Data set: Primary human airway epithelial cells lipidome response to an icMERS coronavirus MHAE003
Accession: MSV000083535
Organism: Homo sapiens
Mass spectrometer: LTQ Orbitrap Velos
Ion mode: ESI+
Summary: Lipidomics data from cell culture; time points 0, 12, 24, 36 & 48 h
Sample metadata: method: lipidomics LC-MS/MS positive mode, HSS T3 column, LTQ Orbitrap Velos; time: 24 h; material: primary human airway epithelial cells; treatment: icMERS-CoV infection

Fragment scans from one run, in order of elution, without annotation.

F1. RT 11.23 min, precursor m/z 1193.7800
[689.4067,798]
[737.4290,600]
[821.7095,869]
[930.9590,525]
[971.7321,580]
[1031.9196,826]
[1062.7758,532]
[1073.7416,1000]
[1091.6145,479]
[1094.5702,432]
[1104.6892,462]
[1105.6334,806]
[1107.0854,911]
[1176.6833,647]

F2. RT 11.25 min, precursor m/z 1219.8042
[680.0443,295]
[748.8671,443]
[771.5519,359]
[801.5293,267]
[872.7084,270]
[893.4771,271]
[907.5839,286]
[1082.5426,340]
[1106.1492,440]
[1115.6356,377]
[1156.1930,352]
[1161.5583,563]
[1187.8635,1000]
[1201.9010,450]

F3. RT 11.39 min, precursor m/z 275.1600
[149.0810,121]
[153.1045,784]
[169.0997,257]
[175.1534,86]
[205.2608,117]
[207.1779,411]
[215.2069,112]
[217.1985,111]
[219.1852,304]
[229.2298,671]
[231.2051,101]
[233.2010,212]
[247.2354,115]
[257.2581,1000]

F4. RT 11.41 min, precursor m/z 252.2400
[124.1059,45]
[135.1291,20]
[138.1639,1000]
[140.1675,658]
[141.0855,35]
[152.1809,25]
[180.9348,375]
[196.1743,42]
[196.8798,78]
[206.1995,28]
[210.2636,55]
[234.2683,395]
[235.2428,333]

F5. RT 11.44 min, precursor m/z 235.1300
[113.1189,358]
[135.1591,1000]
[149.1939,35]
[151.1837,27]
[161.1689,43]
[167.1049,149]
[167.8419,23]
[178.1655,32]
[189.2260,54]
[192.9851,33]

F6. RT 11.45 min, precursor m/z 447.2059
[95.0258,12]
[161.0726,10]
[165.0313,82]
[241.0625,30]
[297.1255,61]
[335.0819,10]
[353.1881,444]
[391.1437,226]
[447.2060,1000]

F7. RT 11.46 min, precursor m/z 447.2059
[297.2368,28]
[335.2336,47]
[353.3110,740]
[387.4196,21]
[391.2583,1000]
[392.1837,36]
[401.3901,22]
[402.4129,29]
[428.4454,39]
[429.3968,134]
[430.3159,28]
[431.2144,78]

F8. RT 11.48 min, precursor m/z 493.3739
[273.2714,70]
[380.4387,240]
[381.4431,119]
[392.4164,1000]
[393.4062,130]
[417.3821,269]
[430.5256,140]
[433.3520,128]
[435.4779,180]
[447.3637,86]
[448.3996,526]
[474.8495,92]
[475.5676,353]
[476.3729,750]

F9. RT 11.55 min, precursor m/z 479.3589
[98.0965,28]
[140.1069,83]
[213.1457,409]
[253.1769,21]
[295.2241,43]
[308.1968,69]
[325.2712,282]
[367.2693,1000]
[407.3495,38]

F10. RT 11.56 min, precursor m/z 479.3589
[325.3798,118]
[366.7458,29]
[367.4166,1000]
[368.2902,29]
[392.4071,499]
[393.2266,24]
[419.5016,26]
[421.3535,32]
[461.4493,74]

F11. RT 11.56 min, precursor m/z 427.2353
[98.0964,27]
[101.0593,28]
[109.1014,40]
[111.0442,72]
[123.0807,29]
[123.1167,33]
[129.0547,46]
[140.1069,1000]
[140.1426,62]
[149.0593,135]
[193.0490,29]
[203.1283,27]
[292.1993,61]
[359.0775,29]

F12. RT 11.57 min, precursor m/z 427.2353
[140.1349,261]
[185.2348,77]
[315.3802,129]
[325.3892,85]
[353.3578,119]
[363.3859,115]
[367.2981,132]
[369.3931,95]
[381.3563,217]
[382.4151,175]
[395.4084,84]
[408.3917,134]
[409.3816,1000]
[410.3691,380]
